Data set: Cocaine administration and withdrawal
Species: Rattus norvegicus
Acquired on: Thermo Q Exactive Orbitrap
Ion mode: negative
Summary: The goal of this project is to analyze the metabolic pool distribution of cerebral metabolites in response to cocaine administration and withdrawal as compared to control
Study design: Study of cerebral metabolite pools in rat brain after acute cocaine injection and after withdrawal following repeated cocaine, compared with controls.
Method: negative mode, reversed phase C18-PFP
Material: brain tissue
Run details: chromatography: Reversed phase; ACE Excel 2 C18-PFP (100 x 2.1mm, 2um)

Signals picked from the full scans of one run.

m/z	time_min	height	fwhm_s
264.1	0.78	9.0e3	4
469.2	0.78	8.2e3	4
732.1	0.78	5.8e3	2
658.1	0.79	3.9e4	6
174.1	0.79	2.7e4	3
443.0	0.79	2.2e4	4
486.1	0.79	8.0e3	3
820.0	0.79	6.6e3	4
203.1	0.79	5.5e3	2
144.1	0.80	2.0e4	2
647.9	0.80	1.9e4	3
365.1	0.80	1.6e4	5
188.1	0.80	1.2e4	4
448.2	0.80	1.1e4	2
527.1	0.80	8.8e3	2
374.1	0.80	7.3e3	3
408.0	0.80	3.6e4	2
160.0	0.80	3.1e4	2
414.0	0.80	2.2e4	2
278.1	0.80	1.9e4	2
372.1	0.80	1.6e4	3
251.2	0.80	1.4e4	2
196.0	0.80	1.1e4	2
274.2	0.80	9.1e3	2
259.3	0.80	7.8e3	2
528.0	0.80	7.3e3	2
610.1	0.80	6.3e3	2
705.9	0.80	5.9e3	3
756.7	0.81	2.6e4	3
299.1	0.81	2.3e4	2
426.3	0.81	1.4e4	2
441.1	0.81	1.1e4	2
506.1	0.81	1.0e4	5
239.1	0.81	9.6e3	5
351.1	0.81	8.4e3	3
691.1	0.81	7.2e3	5
305.1	0.81	5.9e3	3
267.1	0.81	5.8e3	2
470.9	0.81	5.6e3	2
335.2	0.82	2.2e4	4
187.1	0.82	1.2e4	3
425.1	0.83	2.5e4	6
485.0	0.83	2.1e4	6
130.1	0.83	7.4e3	3
383.2	0.83	2.2e4	5
601.2	0.83	2.1e4	6
256.2	0.83	1.9e4	4
771.1	0.83	1.6e4	3
146.0	0.83	8.7e3	2
396.1	0.83	8.2e3	2
132.1	0.83	8.0e3	3
85.1	0.83	6.3e3	3
201.1	0.83	5.5e3	4
548.9	0.84	4.5e4	6
424.3	0.84	5.6e3	5
893.0	0.86	1.9e4	3
619.7	0.86	8.4e3	2
197.0	0.86	4.4e4	2
700.1	0.86	2.1e4	3
620.0	0.86	1.9e4	2
892.9	0.86	1.7e4	3
208.0	0.86	5.6e3	2
292.2	0.87	1.1e4	2
195.1	0.87	7.5e3	10
325.1	0.87	6.6e3	3
756.1	0.88	8.3e3	3
174.1	0.88	8.1e3	3
266.1	0.88	8.0e3	2
194.1	0.88	5.7e3	6
222.0	0.89	3.8e4	2
215.1	0.89	1.5e4	2
236.1	0.89	1.0e4	4
206.0	0.90	9.9e3	3
359.1	0.90	2.0e4	2
276.1	0.90	7.4e3	2
246.1	0.91	1.2e4	2
647.0	0.91	5.6e3	3
302.9	0.92	1.8e4	2
172.1	0.93	3.2e4	2
386.9	0.93	2.7e4	2
262.0	0.93	1.2e4	2
414.0	0.93	7.9e3	2
249.0	0.93	7.5e3	2
108.0	0.93	7.2e3	2
228.2	0.93	5.9e3	2
935.9	0.93	5.7e3	2
233.1	0.93	1.6e4	2
838.2	0.93	1.0e4	3
217.1	0.93	1.0e4	3
533.2	0.93	8.3e3	3
248.2	0.93	8.0e3	2
839.2	0.94	9.1e3	3
710.9	0.95	1.0e4	2
765.2	0.95	6.6e3	2
604.9	0.95	5.8e3	3
797.9	0.96	1.3e4	2
318.1	0.96	1.2e4	2
763.2	0.97	1.5e4	8
278.1	0.97	5.7e3	2
461.1	0.97	5.5e3	3
199.1	0.97	9.6e3	5
612.2	0.97	9.0e3	2
190.1	0.98	4.4e4	2
862.1	0.98	1.5e4	3
222.1	0.98	8.5e3	2
393.1	0.98	8.1e3	2
606.0	0.98	7.0e3	3
333.1	0.98	6.1e3	2
229.1	0.99	6.2e3	2
265.2	1.00	1.7e4	2
346.2	1.00	9.2e3	2
160.0	1.01	3.2e4	2
197.1	1.01	1.5e4	4
867.1	1.01	3.2e4	3
949.1	1.01	2.1e4	2
205.0	1.01	1.1e4	3
871.0	1.01	1.1e4	2
710.9	1.01	6.7e3	3
826.2	1.01	6.6e3	3
853.1	1.01	6.3e3	2
200.2	1.01	5.6e3	4
587.0	1.01	5.5e3	2
201.2	1.02	4.6e4	4
187.1	1.02	1.1e4	2
245.1	1.03	1.5e4	2
892.2	1.03	6.7e3	2
647.0	1.03	5.7e3	3
305.1	1.04	2.0e4	2
408.0	1.04	1.3e4	2
236.1	1.04	1.0e4	2
847.1	1.04	6.0e3	2
487.0	1.05	9.8e3	2
372.1	1.05	2.5e4	2
424.9	1.05	7.5e3	2
342.2	1.07	1.1e4	3
249.0	1.07	9.1e3	2
102.1	1.07	6.6e3	3
147.1	1.08	2.4e4	2
299.2	1.08	1.8e4	2
817.0	1.08	1.0e4	2
310.1	1.08	7.5e3	2
448.0	1.08	5.7e3	3
299.9	1.08	2.8e4	2
303.0	1.08	2.4e4	2
631.1	1.08	2.3e4	2
196.1	1.08	1.1e4	2
154.0	1.08	1.1e4	3
345.2	1.08	6.8e3	2
318.3	1.08	6.0e3	2
497.1	1.08	5.8e3	2
230.1	1.09	1.6e4	2
628.1	1.09	1.5e4	2
625.1	1.09	1.2e4	2
302.2	1.09	8.7e3	3
329.2	1.09	5.9e3	4
262.1	1.09	5.8e3	2
259.2	1.09	5.6e3	2
630.1	1.09	5.6e3	2
728.9	1.09	5.5e3	2
357.1	1.10	3.2e4	5
397.1	1.10	2.6e4	2
245.1	1.11	2.9e4	2
394.1	1.11	1.9e4	2
215.1	1.11	1.2e4	3
872.9	1.11	9.8e3	3
405.2	1.11	7.5e3	2
376.2	1.11	7.1e3	2
975.3	1.11	6.2e3	4
767.0	1.12	8.5e3	4
402.0	1.12	8.3e3	2
145.0	1.12	7.9e3	2
253.0	1.12	3.1e4	2
121.0	1.12	2.4e4	3
271.1	1.12	1.1e4	3
347.1	1.12	9.1e3	2
217.1	1.12	8.6e3	4
242.0	1.13	1.0e4	2
791.4	1.14	2.6e4	3
337.1	1.14	1.0e4	2
918.4	1.14	7.5e3	3
254.1	1.15	1.7e4	3
165.0	1.16	3.0e4	6
413.2	1.16	1.5e4	3
865.0	1.16	5.9e3	4
362.1	1.16	2.3e4	2
849.0	1.16	6.5e3	3
299.1	1.18	3.7e4	2
251.1	1.19	5.5e3	2
346.1	1.20	1.2e4	2
995.9	1.20	9.8e3	2
355.1	1.20	9.5e3	3
553.0	1.20	7.2e3	4
286.0	1.20	8.0e3	2
322.2	1.20	6.5e3	2
277.2	1.20	5.5e3	4
233.1	1.21	7.4e3	2
577.3	1.22	5.9e3	4
276.1	1.24	2.8e4	5
248.1	1.24	1.3e4	2
542.1	1.24	5.7e3	3
